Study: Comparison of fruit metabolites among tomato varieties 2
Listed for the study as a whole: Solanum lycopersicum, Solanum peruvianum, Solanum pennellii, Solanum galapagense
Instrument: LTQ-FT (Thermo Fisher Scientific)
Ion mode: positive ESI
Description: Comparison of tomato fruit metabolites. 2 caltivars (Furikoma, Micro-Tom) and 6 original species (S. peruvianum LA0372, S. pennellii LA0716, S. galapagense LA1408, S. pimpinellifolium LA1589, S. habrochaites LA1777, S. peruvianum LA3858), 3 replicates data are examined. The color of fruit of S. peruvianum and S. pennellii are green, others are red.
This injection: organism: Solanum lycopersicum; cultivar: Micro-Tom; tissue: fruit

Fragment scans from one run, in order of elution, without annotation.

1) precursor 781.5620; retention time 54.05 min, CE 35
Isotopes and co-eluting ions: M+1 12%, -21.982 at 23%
309.3634 (33);
317.2897 (24);
329.2563 (76);
498.6503 (59);
502.4494 (16);
503.6623 (21);
519.4301 (56);
520.3563 (23);
521.3403 (79);
522.4102 (20);
532.4827 (22);
548.5623 (68);
549.3156 (62);
556.0512 (45);
582.5553 (42);
598.7512 (56);
640.4028 (58);
669.4039 (27);
675.7805 (18);
683.6761 (59);
697.4593 (22);
721.4391 (37);
722.5364 (50);
735.8930 (22);
758.3226 (53);
761.3420 (100);
763.0576 (52);
763.7072 (16)

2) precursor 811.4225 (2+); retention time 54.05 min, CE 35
308.2697 (3);
456.2745 (2);
666.3962 (20);
671.2354 (2);
671.9821 (2);
680.2549 (47);
681.0786 (18);
722.7537 (14);
723.5237 (6);
727.7438 (3);
728.4664 (5);
736.7418 (100);
737.4416 (32);
788.3521 (19);
789.0004 (8);
793.2326 (4);
793.9771 (11);
802.0162 (3);
994.3369 (2);
995.3962 (4);
1065.5623 (5);
1066.4918 (8);
1164.4954 (8);
1165.5073 (21);
1166.5757 (5);
1221.5344 (3);
1222.4989 (7);
1223.5757 (4)

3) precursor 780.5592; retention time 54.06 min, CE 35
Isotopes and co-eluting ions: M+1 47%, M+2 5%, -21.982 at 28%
307.9623 (56);
309.1813 (18);
334.2553 (31);
358.0486 (13);
423.3846 (29);
443.6511 (24);
445.9388 (20);
467.8832 (13);
471.4816 (13);
500.4533 (26);
502.4985 (82);
518.3138 (53);
520.2993 (70);
521.3314 (23);
527.5764 (21);
548.1349 (85);
597.4938 (44);
625.0398 (16);
639.3250 (100);
687.2657 (37);
717.5391 (18);
721.2406 (92);
728.5469 (30);
730.9673 (24);
744.4387 (55);
745.1956 (20);
757.1262 (44);
762.5920 (55)

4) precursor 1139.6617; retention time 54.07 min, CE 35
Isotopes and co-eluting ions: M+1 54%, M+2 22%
914.5857 (1);
1010.5060 (4);
1053.6047 (3);
1077.6812 (1);
1081.5596 (100);
1082.5994 (4);
1111.6960 (2);
1121.5646 (36);
1122.6006 (2)

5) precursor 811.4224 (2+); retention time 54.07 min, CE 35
308.2607 (3);
439.1719 (2);
456.2717 (2);
666.2625 (12);
666.9561 (4);
680.2343 (46);
680.9810 (14);
722.8226 (13);
723.6502 (2);
728.0329 (5);
736.8043 (100);
737.5115 (22);
788.3143 (16);
789.0475 (8);
793.6119 (9);
794.5168 (3);
802.1030 (5);
995.5500 (3);
1065.4523 (5);
1066.4495 (8);
1067.5601 (3);
1164.4574 (7);
1165.5095 (17);
1166.6321 (5);
1221.6949 (3);
1222.5571 (8);
1223.5510 (3);
1359.4843 (2)

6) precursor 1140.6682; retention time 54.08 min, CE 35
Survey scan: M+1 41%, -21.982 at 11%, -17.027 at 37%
915.4727 (1);
1010.5105 (2);
1011.6216 (4);
1053.5769 (2);
1054.5876 (3);
1081.5669 (41);
1082.5552 (100);
1083.6292 (2);
1111.8708 (1);
1112.6921 (2);
1121.7424 (20);
1122.6276 (37)

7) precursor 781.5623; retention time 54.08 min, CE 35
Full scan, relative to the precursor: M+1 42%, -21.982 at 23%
309.3795 (19);
366.4352 (11);
467.3777 (15);
497.4728 (14);
498.9812 (13);
500.2386 (33);
501.4489 (18);
502.4774 (58);
503.2106 (15);
518.4941 (32);
520.4765 (23);
525.5776 (17);
535.5952 (21);
558.8387 (23);
572.5346 (11);
582.1959 (20);
598.4911 (16);
639.1959 (11);
640.0790 (32);
683.7477 (25);
697.3027 (13);
707.0532 (17);
721.5087 (31);
722.5345 (48);
758.9473 (27);
761.5853 (100);
762.6396 (13);
763.6946 (12)

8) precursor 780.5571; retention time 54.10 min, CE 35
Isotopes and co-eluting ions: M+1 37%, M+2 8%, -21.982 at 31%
258.2846 (16);
279.1038 (13);
308.3463 (10);
352.0082 (12);
368.9767 (13);
425.3946 (26);
433.7819 (14);
443.4197 (12);
467.4222 (12);
500.4931 (46);
502.3326 (51);
518.5538 (29);
520.3708 (11);
548.2299 (11);
549.1655 (21);
582.4432 (23);
597.6014 (46);
603.8361 (14);
611.4540 (27);
621.9919 (15);
644.1787 (17);
686.4608 (19);
697.5735 (16);
720.5487 (51);
721.4214 (100);
739.4825 (7);
755.3344 (15);
762.4821 (50)

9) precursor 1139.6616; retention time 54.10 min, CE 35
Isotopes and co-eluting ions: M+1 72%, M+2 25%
879.4734 (2);
914.5341 (2);
1010.5188 (4);
1053.5791 (4);
1081.5333 (100);
1082.5215 (3);
1111.6010 (2);
1121.5647 (40);
1122.6392 (1)

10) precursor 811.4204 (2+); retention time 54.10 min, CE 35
308.2639 (3);
666.2224 (12);
667.0056 (5);
679.7892 (10);
680.5284 (50);
722.8448 (7);
723.5616 (4);
727.7776 (4);
728.6360 (3);
736.4075 (16);
737.0253 (100);
737.9786 (4);
788.3292 (17);
788.9661 (7);
793.5797 (13);
794.5034 (3);
802.1355 (3);
994.4138 (3);
995.5212 (3);
1065.4104 (4);
1066.4539 (5);
1067.4611 (3);
1164.5391 (8);
1165.5043 (19);
1166.4882 (6);
1221.5095 (4);
1222.5736 (6);
1223.6368 (3)

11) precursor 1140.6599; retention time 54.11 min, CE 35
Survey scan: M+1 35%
879.5267 (1);
914.4884 (2);
1010.4568 (3);
1011.6204 (5);
1053.6292 (2);
1054.6938 (5);
1081.5154 (69);
1082.5530 (100);
1083.4722 (2);
1111.4646 (2);
1112.5007 (3);
1121.5166 (25);
1122.5527 (38)

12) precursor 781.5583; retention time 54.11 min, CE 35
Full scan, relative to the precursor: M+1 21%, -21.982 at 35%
408.4644 (28);
459.2471 (26);
469.3919 (43);
474.3195 (44);
500.5711 (56);
501.5830 (54);
502.3180 (31);
503.3230 (67);
515.4910 (40);
519.7422 (80);
521.3889 (56);
543.4258 (81);
554.0181 (29);
582.6639 (25);
598.7953 (47);
599.4510 (21);
607.1609 (51);
611.2300 (43);
640.4048 (78);
641.5063 (39);
652.4489 (22);
661.6626 (30);
698.3629 (73);
722.2853 (99);
723.4379 (22);
761.0903 (100);
763.5906 (48);
779.2397 (61)
